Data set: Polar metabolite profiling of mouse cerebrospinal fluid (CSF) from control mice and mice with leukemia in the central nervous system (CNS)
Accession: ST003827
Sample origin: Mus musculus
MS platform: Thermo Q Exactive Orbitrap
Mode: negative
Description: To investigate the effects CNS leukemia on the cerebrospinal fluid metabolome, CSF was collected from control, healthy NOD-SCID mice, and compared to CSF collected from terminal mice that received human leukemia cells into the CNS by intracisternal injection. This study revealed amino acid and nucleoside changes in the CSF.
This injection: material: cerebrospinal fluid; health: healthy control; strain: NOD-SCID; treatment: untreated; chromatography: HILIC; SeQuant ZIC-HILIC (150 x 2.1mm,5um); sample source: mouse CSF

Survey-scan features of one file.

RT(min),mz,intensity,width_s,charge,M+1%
11.22,362.084,5.6e5,8,-,-
11.22,394.044,5.2e5,19,-,-
11.24,135.025,4.5e6,13,-,-
11.24,104.035,3.0e6,14,-,-
11.24,176.020,2.6e6,13,-,-
11.24,229.036,1.2e6,14,-,-
11.24,255.015,1.0e6,11,-,-
11.24,315.036,1.0e6,13,-,-
11.24,333.047,4.6e5,19,-,-
11.24,271.046,4.5e5,18,-,-
11.27,147.056,4.9e5,6,-,-
11.27,357.970,4.2e5,15,-,-
11.27,338.073,3.8e5,13,-,-
11.29,289.116,4.4e5,8,-,-
11.30,309.047,3.4e6,16,1,12
11.30,279.053,2.4e6,32,-,-
11.30,423.000,1.5e6,25,-,-
11.30,350.042,1.4e6,33,-,-
11.30,325.021,9.0e5,3,-,-
11.30,291.084,6.9e5,19,-,-
11.30,332.063,6.8e5,20,-,-
11.30,278.057,6.5e5,6,-,-
11.30,257.030,5.1e5,7,-,-
11.30,437.095,4.9e5,25,-,-
11.30,392.028,4.2e5,14,-,-
11.30,125.995,3.7e5,11,-,-
11.32,161.026,7.4e5,45,-,-
11.32,265.057,6.9e5,7,-,-
11.32,310.989,6.9e5,11,-,-
11.32,543.095,6.4e5,11,1,38
11.32,395.084,5.8e5,18,-,-
11.32,213.982,5.2e5,8,-,-
11.32,278.052,5.1e5,6,-,-
11.32,154.996,4.8e5,6,-,-
11.32,261.062,4.3e5,6,-,-
11.34,335.073,3.6e6,13,-,-
11.35,395.969,2.2e6,3,1,13
11.35,305.052,1.7e6,20,-,-
11.35,465.034,1.6e6,12,-,-
11.35,396.961,1.1e6,3,1,26
11.35,602.988,7.0e5,5,-,-
11.35,464.037,5.6e5,8,-,-
11.35,423.258,4.7e5,12,-,-
11.37,483.044,6.9e5,11,-,-
11.38,99.009,3.9e6,145,-,-
11.38,249.025,3.3e6,13,1,8
11.38,118.998,2.2e6,5,-,-
11.38,261.949,2.1e6,14,1,11
11.38,267.036,1.7e6,14,1,11
11.38,338.967,4.4e5,18,-,-
11.38,363.058,4.0e5,26,-,-
11.40,182.010,1.6e6,26,-,-
11.40,185.009,6.4e5,16,-,-
11.40,204.999,4.3e5,13,-,-
11.40,303.084,4.0e5,14,-,-
11.43,221.030,1.7e6,14,-,-
11.43,317.016,1.5e6,14,1,12
11.43,184.986,1.0e6,16,-,-
11.43,259.023,7.0e5,11,-,-
11.43,83.014,6.9e5,42,-,-
11.43,239.004,6.6e5,18,-,-
11.43,135.047,5.0e5,8,-,-
11.43,201.052,5.0e5,16,-,-
11.43,193.036,4.8e5,11,-,-
11.43,329.052,4.7e5,5,-,-
11.43,164.035,4.3e5,16,-,-
11.43,156.030,4.3e5,32,-,-
11.43,112.040,4.1e5,22,-,-
11.43,173.009,3.8e5,18,-,-
11.46,341.073,3.9e6,11,-,-
11.46,135.025,2.6e6,13,-,-
11.46,130.051,6.3e5,38,-,-
11.46,205.036,5.5e5,10,-,-
11.46,261.966,4.2e5,18,-,-
11.46,177.041,3.9e5,24,-,-
11.48,375.058,7.5e5,21,-,-
11.48,134.988,9.1e5,13,-,-
11.48,557.082,4.6e5,11,-,-
11.48,179.046,4.0e5,24,-,-
11.50,357.047,6.2e5,13,1,21
11.50,342.076,5.5e5,14,-,-
11.51,422.039,2.4e6,18,-,-
11.51,134.046,1.6e6,16,-,-
11.51,201.004,1.4e6,18,-,-
11.51,245.031,8.6e5,23,-,-
11.51,197.977,7.8e5,14,-,-
11.51,360.058,7.4e5,13,1,7
11.51,135.042,4.2e5,13,-,-
11.51,299.041,4.1e5,19,-,-
11.51,297.883,3.9e5,6,-,-
11.54,206.031,2.2e6,13,-,-
11.54,421.043,9.5e5,22,-,-
11.54,366.069,7.8e5,21,-,-
11.54,118.994,6.7e5,10,-,-
11.54,201.041,6.4e5,21,-,-
11.54,219.032,5.6e5,16,-,-
11.54,262.057,5.4e5,10,-,-
11.54,335.028,4.2e5,8,-,-
11.54,162.041,4.0e5,22,-,-
11.54,246.043,3.7e5,14,-,-
11.56,292.068,7.9e5,37,-,-
11.56,119.035,4.7e5,35,-,-
11.56,358.939,3.8e5,10,-,-
11.59,245.994,4.5e6,10,-,-
11.59,135.025,1.9e6,16,-,-
11.59,72.993,1.9e6,14,-,-
11.59,204.051,1.8e6,16,-,-
11.59,368.977,1.2e6,13,-,-
11.59,280.961,8.7e5,11,-,-
11.59,295.885,4.3e5,16,-,-
11.59,114.020,4.0e5,106,-,-
11.59,214.017,3.9e5,27,-,-
11.61,291.017,1.6e6,13,1,12
11.62,149.009,4.5e6,13,-,-
11.62,263.022,3.4e6,13,-,-
11.62,219.015,2.3e6,14,-,-
11.62,277.001,9.8e5,9,-,-
11.62,262.025,8.4e5,13,-,-
11.62,203.001,7.7e5,10,-,-
11.62,364.021,5.0e5,11,-,-
11.64,234.062,4.8e6,11,1,12
11.64,335.073,3.7e6,11,1,12
11.64,365.018,1.9e6,13,1,10
11.64,257.982,1.6e6,4,-,-
11.64,304.000,8.5e5,15,-,-
11.64,316.012,8.3e5,8,-,-
11.64,339.057,7.5e5,18,-,-
11.64,319.012,6.7e5,12,-,-
11.64,350.976,6.5e5,3,-,-
11.64,118.994,5.3e5,8,-,-
11.64,264.073,4.6e5,14,-,-
11.64,359.074,3.8e5,11,-,-
11.66,306.986,2.6e6,5,1,13
11.66,404.029,2.2e6,20,1,15
11.67,135.036,1.1e6,21,-,-
11.67,403.033,7.0e5,18,-,-
11.67,290.020,5.5e5,13,-,-
11.67,295.031,4.0e5,7,-,-
11.70,273.025,1.8e6,11,-,-
11.70,135.056,1.5e6,215,-,-
11.70,197.978,7.5e5,21,-,-
11.70,265.057,6.4e5,11,-,-
11.70,197.979,6.0e5,10,-,-
11.70,306.047,5.4e5,17,-,-
11.70,163.061,4.9e5,37,-,-
11.70,151.994,4.2e5,30,-,-
11.70,134.988,3.9e5,14,-,-
11.70,153.990,3.9e5,16,-,-
11.70,200.986,3.7e5,32,-,-
11.72,395.028,2.1e6,30,1,11
11.72,336.026,2.1e6,8,-,-
11.72,343.031,7.9e5,15,-,-
11.72,440.999,6.2e5,8,1,12
11.72,394.032,5.3e5,12,-,-
11.72,300.037,5.0e5,11,-,-
11.72,235.046,4.9e5,13,-,-
11.72,460.901,4.6e5,29,1,29
11.72,166.054,4.3e5,29,-,-
11.74,303.036,3.4e6,11,1,15
11.74,297.026,4.5e5,11,-,-
11.75,313.004,3.3e6,13,1,8
11.75,127.999,1.7e6,69,-,-
11.75,179.020,1.5e6,16,-,-
11.75,417.053,1.0e6,8,1,16
11.75,458.903,8.8e5,34,-,-
11.75,144.030,7.0e5,27,-,-
11.75,168.981,5.8e5,10,-,-
11.75,485.060,5.3e5,10,-,-
11.75,439.035,4.9e5,10,-,-
11.75,367.052,4.3e5,10,-,-
11.75,157.015,4.1e5,16,-,-
11.77,263.041,1.6e6,19,-,-
11.77,312.008,9.4e5,10,-,-
11.77,405.048,4.1e5,12,-,-
11.78,267.036,1.8e6,12,1,13
11.78,406.044,1.8e6,11,-,-
11.78,362.085,1.4e6,14,1,15
11.78,379.089,8.4e5,22,-,-
11.78,130.999,7.4e5,18,-,-
11.78,165.031,4.8e5,8,-,-
11.78,237.025,4.7e5,12,-,-
11.78,381.079,4.2e5,14,-,-
11.78,140.981,3.9e5,6,-,-
11.78,193.035,3.9e5,18,-,-
11.80,441.051,1.0e6,10,1,14
11.80,367.033,7.1e5,10,-,-
11.80,187.025,4.1e6,14,-,-
11.80,397.044,2.5e6,8,1,10
11.80,424.055,1.5e6,13,1,11
11.80,409.044,1.5e6,10,1,13
11.80,497.060,1.2e6,8,1,15
11.80,337.041,1.2e6,12,1,12
11.80,377.014,1.1e6,9,1,12
11.80,170.010,9.1e5,51,-,-
11.80,383.064,9.0e5,8,-,-
11.80,380.053,8.6e5,10,-,-
11.80,396.048,7.4e5,8,-,-
11.80,365.055,4.5e5,8,-,-
11.80,233.030,4.4e5,12,-,-
11.80,271.010,4.4e5,16,-,-
11.80,301.057,4.4e5,21,-,-
11.80,155.035,3.8e5,27,-,-
11.82,481.065,6.9e5,7,1,6
11.83,336.058,2.5e6,22,-,-
11.83,443.014,1.5e6,10,-,-
11.83,403.053,1.1e6,16,1,22
11.83,188.020,1.1e6,35,-,-
11.83,215.056,4.1e5,16,-,-
11.83,419.069,3.7e5,8,-,-
11.86,350.976,4.3e6,4,-,-
11.86,263.022,4.2e6,11,1,11
11.86,351.038,4.0e6,3,-,-
11.86,393.012,3.5e6,4,-,-
11.86,364.992,3.3e6,3,-,-
11.86,304.000,3.3e6,13,-,-
11.86,381.049,3.2e6,11,-,-
11.86,379.033,3.0e6,3,-,-
11.86,422.027,2.9e6,3,-,-
11.86,110.991,2.2e6,6,-,-
11.86,335.007,2.0e6,3,-,-
11.86,122.991,1.7e6,6,-,-
11.86,321.028,1.5e6,4,-,-
11.86,353.054,1.3e6,6,-,-
11.86,262.025,1.2e6,10,1,13
11.86,232.015,1.2e6,12,-,-
11.86,146.018,1.0e6,30,-,-
11.86,352.972,9.1e5,5,-,-
11.86,378.037,8.2e5,4,-,-
11.86,229.959,7.4e5,3,-,-
11.86,416.945,7.0e5,16,-,-
11.86,426.937,5.2e5,5,-,-
11.86,241.036,4.6e5,3,-,-
11.86,156.996,4.1e5,19,-,-
11.86,135.986,4.0e5,30,-,-
11.86,260.010,3.9e5,17,-,-
11.86,323.043,3.7e5,10,-,-
11.88,322.972,4.2e6,13,1,10
11.88,364.053,1.9e6,16,-,-
11.88,245.011,1.7e6,14,1,9
11.88,166.975,1.6e6,13,-,-
11.88,418.960,1.5e6,14,1,17
11.88,235.027,1.3e6,16,-,-
11.88,410.991,7.4e5,9,1,24
11.88,158.010,6.9e5,18,-,-
11.88,114.984,4.7e5,11,-,-
11.88,392.977,4.1e5,10,-,-
11.91,132.995,3.8e6,11,-,-
11.91,128.968,2.4e6,11,-,-
11.91,200.953,1.4e6,13,-,-
11.91,261.006,1.4e6,17,1,10
11.91,340.982,1.3e6,14,1,17
11.91,338.967,9.9e5,15,-,-
11.91,361.023,8.4e5,11,-,-
11.91,200.965,6.9e5,13,-,-
11.91,149.954,6.6e5,13,-,-
11.91,161.026,6.4e5,14,-,-
11.91,244.015,6.1e5,8,-,-
11.91,202.942,5.4e5,13,-,-
11.91,305.063,5.4e5,11,-,-
11.91,276.005,4.6e5,13,-,-
11.91,173.026,4.5e5,16,-,-
11.91,144.945,4.5e5,8,-,-
11.93,290.948,3.0e6,10,1,12
11.94,204.980,3.6e6,10,-,-
11.94,221.939,2.4e6,11,-,-
11.94,335.063,2.4e6,17,1,11
11.94,300.914,2.0e6,11,-,-
11.94,203.984,1.0e6,10,-,-
11.94,154.947,9.9e5,11,-,-
11.94,205.036,9.0e5,13,-,-
11.94,110.970,8.7e5,16,-,-
11.94,131.999,8.0e5,13,-,-
11.94,301.021,7.9e5,11,1,5
11.94,306.926,4.7e5,8,-,-
11.94,183.030,3.8e5,40,-,-
11.96,299.917,2.9e6,11,1,27
11.96,226.932,1.3e6,11,-,-
11.96,296.026,8.5e5,14,-,-
11.96,278.016,2.0e6,14,-,-
11.96,376.895,1.2e6,10,1,18
11.96,242.031,1.1e6,14,-,-
11.96,323.007,6.7e5,11,-,-
11.96,197.995,5.8e5,19,-,-
11.96,112.052,4.5e5,53,-,-
11.96,105.023,4.1e5,8,-,-
11.96,273.062,3.8e5,12,-,-
11.99,138.971,3.7e6,5,-,-
11.99,88.991,2.0e6,11,-,-
11.99,98.967,2.0e6,32,-,-
11.99,277.001,1.8e6,17,-,-
11.99,210.972,1.3e6,13,-,-
11.99,617.155,6.5e5,10,-,-
11.99,88.965,5.8e5,14,-,-
11.99,288.950,4.7e5,13,-,-
12.01,304.012,9.9e5,13,1,22
12.01,289.001,7.7e5,19,-,-
12.01,286.002,6.9e5,15,-,-
12.01,403.033,5.2e5,14,-,-
12.02,88.991,1.4e6,10,-,-
12.02,269.015,8.5e5,19,-,-
12.02,425.094,6.4e5,7,-,-
12.02,246.062,6.1e5,16,-,-
12.02,185.009,6.0e5,16,-,-
12.02,88.992,5.2e5,8,-,-
12.02,163.061,4.5e5,185,-,-
12.02,261.062,4.2e5,14,-,-
12.02,231.051,3.7e5,21,-,-
12.04,285.025,6.0e5,14,-,-
12.06,335.007,2.8e6,3,-,-
12.06,351.038,2.7e6,41,-,-
12.06,424.042,2.6e6,3,-,-
12.06,364.992,2.4e6,3,-,-
12.06,379.034,2.1e6,3,1,11
12.06,492.932,1.3e6,3,-,-
12.06,350.976,1.2e6,3,-,-
12.06,350.042,6.5e5,8,-,-
12.06,353.054,5.5e5,3,-,-
12.06,321.028,5.4e5,5,-,-
12.06,378.037,5.3e5,3,-,-
12.07,204.999,1.4e6,18,-,-
12.07,349.078,5.6e5,32,-,-
12.07,153.990,5.2e5,16,-,-
12.07,82.030,5.1e5,76,-,-
12.07,272.919,4.0e5,8,-,-
12.10,140.967,1.0e6,11,-,-
12.10,219.015,8.8e5,16,-,-
12.12,276.036,4.4e6,15,1,11
12.12,306.999,7.3e5,10,-,-
12.12,243.051,5.4e5,27,-,-
12.12,236.938,5.4e5,6,-,-
12.15,98.956,1.9e6,11,-,-
12.15,118.942,7.5e5,15,-,-
12.15,203.020,7.2e5,24,-,-
12.15,125.002,5.9e5,48,-,-
12.15,191.010,5.9e5,8,-,-
12.15,153.991,5.3e5,10,-,-
12.15,137.036,5.0e5,27,-,-
12.15,154.003,4.8e5,8,-,-
12.15,314.865,4.3e5,10,-,-
12.15,390.037,4.1e5,8,-,-
12.18,304.983,2.6e6,15,1,10
12.18,407.028,2.6e6,11,1,13
12.18,363.038,2.2e6,44,1,20
12.18,245.039,2.1e6,468,-,-
12.18,409.044,1.8e6,15,1,12
12.18,216.910,1.5e6,13,-,-
12.18,196.924,1.4e6,11,-,-
12.18,212.989,1.1e6,13,-,-
12.18,391.033,1.0e6,10,-,-
12.18,288.988,8.6e5,10,-,-
12.18,285.988,8.0e5,13,-,-
12.18,406.032,6.5e5,11,-,-
12.18,362.042,6.2e5,26,-,-
12.18,408.048,5.1e5,12,-,-
12.18,388.034,5.0e5,11,-,-
12.18,127.015,3.9e5,68,-,-
12.21,231.000,4.8e5,16,-,-
12.23,221.030,2.8e6,13,1,9
12.23,142.015,2.8e6,16,-,-
12.23,318.047,1.3e6,19,1,21
12.23,422.039,9.1e5,16,1,13
12.23,271.010,7.9e5,17,1,5
12.23,197.995,6.9e5,50,-,-
12.23,174.041,6.5e5,19,-,-
12.23,191.029,6.2e5,13,-,-
12.23,254.982,5.7e5,16,-,-
12.23,135.035,4.3e5,8,-,-
12.23,332.063,3.8e5,14,-,-
12.26,294.994,1.1e6,23,-,-
12.26,144.030,6.3e5,128,-,-
12.26,153.990,4.7e5,8,-,-
12.26,440.050,4.4e5,8,1,28
12.28,380.084,7.4e5,12,1,7
12.29,193.036,4.5e5,53,-,-
12.31,438.034,6.7e5,10,1,17
12.31,217.035,1.1e6,27,-,-
12.31,197.977,1.0e6,29,-,-
12.31,154.003,5.7e5,6,-,-
12.31,393.012,4.8e5,5,-,-
12.31,431.048,4.3e5,21,-,-
12.34,96.970,4.4e6,49,-,-
12.34,155.993,4.0e6,98,-,-
12.34,231.015,3.0e6,13,1,9
12.34,175.025,1.7e6,36,-,-
12.34,244.046,1.6e6,10,-,-
12.34,205.036,1.4e6,21,-,-
12.34,449.058,1.1e6,15,-,-
12.34,366.069,7.8e5,13,1,19
12.34,404.029,6.8e5,14,1,23
12.34,286.920,5.9e5,40,-,-
12.34,367.053,5.6e5,19,-,-
12.34,312.008,5.5e5,20,-,-
12.34,335.026,5.5e5,16,1,21
12.34,219.176,5.3e5,8,-,-
12.34,157.014,4.6e5,29,-,-
12.34,125.995,4.5e5,53,-,-
12.34,288.037,4.5e5,36,-,-
12.34,316.032,4.4e5,17,-,-
12.37,136.994,9.1e5,58,-,-
12.37,460.901,5.7e5,48,-,-
